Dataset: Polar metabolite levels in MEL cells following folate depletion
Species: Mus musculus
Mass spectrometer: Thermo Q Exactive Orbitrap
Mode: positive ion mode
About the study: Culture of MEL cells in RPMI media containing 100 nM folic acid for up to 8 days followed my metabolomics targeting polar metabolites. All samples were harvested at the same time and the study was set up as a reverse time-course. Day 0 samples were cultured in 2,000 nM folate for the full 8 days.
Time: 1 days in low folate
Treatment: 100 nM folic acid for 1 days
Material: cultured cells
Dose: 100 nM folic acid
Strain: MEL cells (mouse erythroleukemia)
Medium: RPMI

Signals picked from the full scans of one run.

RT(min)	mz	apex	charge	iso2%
0.19	103.087	8.0e4	-	-
0.19	169.108	5.7e4	-	-
0.44	211.169	6.0e4	-	-
0.51	140.082	2.8e5	-	-
0.51	137.082	2.5e5	-	-
0.51	122.071	2.4e5	-	-
0.51	154.097	1.6e5	-	-
0.51	193.108	1.1e5	-	-
0.51	179.093	9.4e4	-	-
0.51	167.093	7.9e4	-	-
0.51	156.077	6.9e4	-	-
0.51	183.124	6.5e4	-	-
0.51	175.098	6.4e4	-	-
0.51	246.133	6.3e4	-	-
0.51	130.097	6.3e4	-	-
0.51	113.071	6.3e4	-	-
0.51	189.113	6.0e4	-	-
0.51	160.181	5.6e4	-	-
0.51	216.123	5.6e4	-	-
0.54	100.076	5.6e4	-	-
0.66	257.153	8.0e4	-	-
0.68	203.183	6.3e4	-	-
0.88	140.082	3.5e5	-	-
0.88	137.082	2.7e5	-	-
0.88	151.097	2.4e5	-	-
0.88	154.097	2.0e5	-	-
0.88	98.071	1.8e5	-	-
0.88	163.098	1.7e5	-	-
0.88	136.087	1.6e5	-	-
0.88	149.082	1.1e5	-	-
0.88	101.071	1.1e5	-	-
0.88	126.066	9.8e4	-	-
0.88	189.113	9.5e4	-	-
0.88	138.066	9.0e4	-	-
0.88	216.124	8.8e4	-	-
0.88	139.087	7.1e4	-	-
0.88	232.154	6.5e4	-	-
0.88	141.102	6.4e4	-	-
0.88	130.097	5.9e4	-	-
0.91	115.086	5.8e4	-	-
1.03	167.093	1.0e5	-	-
1.03	246.133	8.5e4	-	-
1.03	148.087	6.3e4	-	-
1.13	98.071	2.0e5	-	-
1.13	101.071	1.4e5	-	-
1.13	97.076	9.9e4	-	-
1.16	179.093	7.2e4	-	-
1.23	257.153	7.1e4	-	-
1.38	159.157	5.7e4	-	-
1.40	140.082	2.8e5	-	-
1.40	137.082	2.4e5	-	-
1.40	168.113	1.1e5	-	-
1.40	175.098	1.1e5	-	-
1.40	149.082	1.0e5	-	-
1.40	150.103	8.6e4	-	-
1.40	139.098	8.6e4	-	-
1.40	156.077	8.4e4	-	-
1.40	167.093	7.9e4	-	-
1.40	177.113	6.5e4	-	-
1.40	216.123	5.9e4	-	-
1.43	189.113	6.0e4	-	-
1.45	159.168	5.9e4	-	-
1.48	237.196	3.5e5	1	-
1.58	928.590	6.4e5	-	-
1.58	311.258	5.7e5	1	-
1.58	930.603	5.5e5	-	-
1.58	900.558	4.9e5	-	-
1.58	764.549	4.0e5	-	-
1.58	864.571	3.8e5	-	-
1.58	313.273	3.5e5	1	-
1.58	814.557	3.4e5	-	-
1.58	387.290	3.4e5	1	-
1.58	337.273	2.5e5	-	-
1.58	536.504	2.2e5	-	-
1.58	325.273	1.5e5	-	-
1.58	344.207	1.3e5	-	-
1.58	341.305	1.2e5	-	-
1.58	285.242	1.1e5	-	-
1.58	510.488	1.1e5	-	-
1.58	445.330	8.0e4	-	-
1.58	280.162	7.6e4	-	-
1.60	734.498	7.2e5	-	-
1.60	788.543	7.0e5	-	-
1.60	603.534	5.4e5	-	-
1.60	575.502	5.4e5	-	-
1.60	749.530	5.0e5	-	-
1.60	629.549	4.4e5	-	-
1.60	680.479	3.6e5	-	-
1.60	869.371	3.4e5	-	-
1.60	663.453	3.0e5	-	-
1.60	363.289	2.3e5	-	-
1.60	548.392	1.9e5	3	-
1.60	539.523	1.4e5	-	-
1.60	330.191	1.2e5	-	-
1.61	549.487	2.4e5	-	-
1.62	81.392	7.5e5	-	-
1.62	81.170	7.4e5	-	-
1.62	79.840	7.0e5	-	-
1.62	858.597	6.6e5	-	-
1.62	89.842	6.0e5	-	-
1.62	184.073	5.9e5	-	-
1.62	91.743	5.3e5	-	-
1.62	722.509	5.1e5	-	-
1.62	862.627	4.5e5	-	-
1.62	852.556	4.2e5	-	-
1.62	702.540	4.2e5	-	-
1.62	92.508	4.2e5	-	-
1.62	684.202	4.1e5	-	-
1.62	89.953	3.7e5	-	-
1.62	429.372	3.5e5	1	-
1.62	685.201	3.0e5	-	-
1.62	79.952	3.0e5	-	-
1.62	86.727	2.9e5	-	-
1.62	520.355	2.8e5	1	-
1.62	92.732	2.7e5	-	-
1.62	526.361	2.4e5	-	-
1.62	85.170	2.4e5	-	-
1.62	399.393	1.8e5	-	-
1.62	646.614	1.7e5	-	-
1.62	504.701	1.7e5	-	-
1.62	463.130	1.6e5	-	-
1.65	726.541	7.7e5	1	-
1.65	790.621	7.5e5	-	-
1.65	796.582	7.1e5	-	-
1.65	704.553	6.8e5	1	-
1.65	804.609	6.7e5	-	-
1.65	752.556	5.9e5	-	-
1.65	84.395	5.5e5	-	-
1.65	89.618	5.1e5	-	-
1.65	816.638	5.1e5	-	-
1.65	721.554	4.9e5	-	-
1.65	78.503	4.9e5	-	-
1.65	279.158	4.8e5	-	-
1.65	820.582	4.8e5	-	-
1.65	84.731	4.7e5	-	-
1.65	693.525	4.5e5	-	-
1.65	82.951	4.5e5	-	-
1.65	723.513	4.4e5	-	-
1.65	787.529	4.4e5	-	-
1.65	798.562	4.3e5	-	-
1.65	691.510	4.3e5	-	-
1.65	881.589	3.8e5	-	-
1.65	538.519	3.6e5	-	-
1.65	533.718	3.6e5	3	-
1.65	824.578	3.5e5	-	-
1.65	736.489	3.4e5	-	-
1.65	688.489	3.3e5	-	-
1.65	828.552	3.1e5	-	-
1.65	464.373	2.8e5	1	-
1.65	519.041	2.7e5	-	-
1.65	90.066	2.6e5	-	-
1.65	87.621	2.5e5	-	-
1.65	324.216	2.2e5	-	-
1.65	502.373	2.1e5	-	-
1.65	83.062	2.0e5	-	-
1.65	92.844	1.9e5	-	-
1.65	517.388	1.9e5	1	-
1.65	300.201	1.5e5	-	-
1.65	371.101	1.6e5	1	-
1.65	519.377	5.9e4	3	-
1.67	691.545	7.4e5	-	-
1.67	798.598	6.2e5	-	-
1.67	84.061	4.8e5	-	-
1.67	87.509	4.5e5	-	-
1.67	81.282	4.4e5	-	-
1.67	726.505	4.3e5	-	-
1.67	82.843	3.4e5	-	-
1.67	87.174	2.9e5	-	-
1.67	82.728	2.7e5	-	-
1.67	342.227	1.5e5	-	-
1.67	284.330	1.3e5	-	-
1.70	81.504	5.1e5	-	-
1.70	78.503	4.9e5	-	-
1.70	803.597	4.7e5	-	-
1.70	85.846	4.5e5	-	-
1.70	664.526	4.3e5	-	-
1.70	700.526	4.2e5	-	-
1.70	406.352	3.7e5	-	-
1.70	85.841	3.7e5	-	-
1.70	662.438	3.5e5	-	-
1.70	714.506	3.2e5	-	-
1.70	419.372	3.1e5	-	-
1.70	465.434	3.0e5	-	-
1.70	526.430	2.7e5	-	-
1.70	729.590	2.6e5	-	-
1.70	799.636	2.6e5	-	-
1.70	417.357	2.5e5	-	-
1.70	450.414	2.2e5	-	-
1.70	79.837	2.1e5	-	-
1.70	369.351	2.1e5	-	-
1.70	508.187	1.9e5	-	-
1.70	352.320	1.5e5	-	-
1.70	513.318	1.4e5	-	-
1.70	302.232	1.4e5	-	-
1.72	648.422	6.2e5	1	-
1.72	800.578	5.5e5	-	-
1.72	812.670	4.7e5	-	-
1.72	675.542	4.6e5	-	-
1.72	650.474	4.4e5	-	-
1.72	392.345	4.2e5	1	-
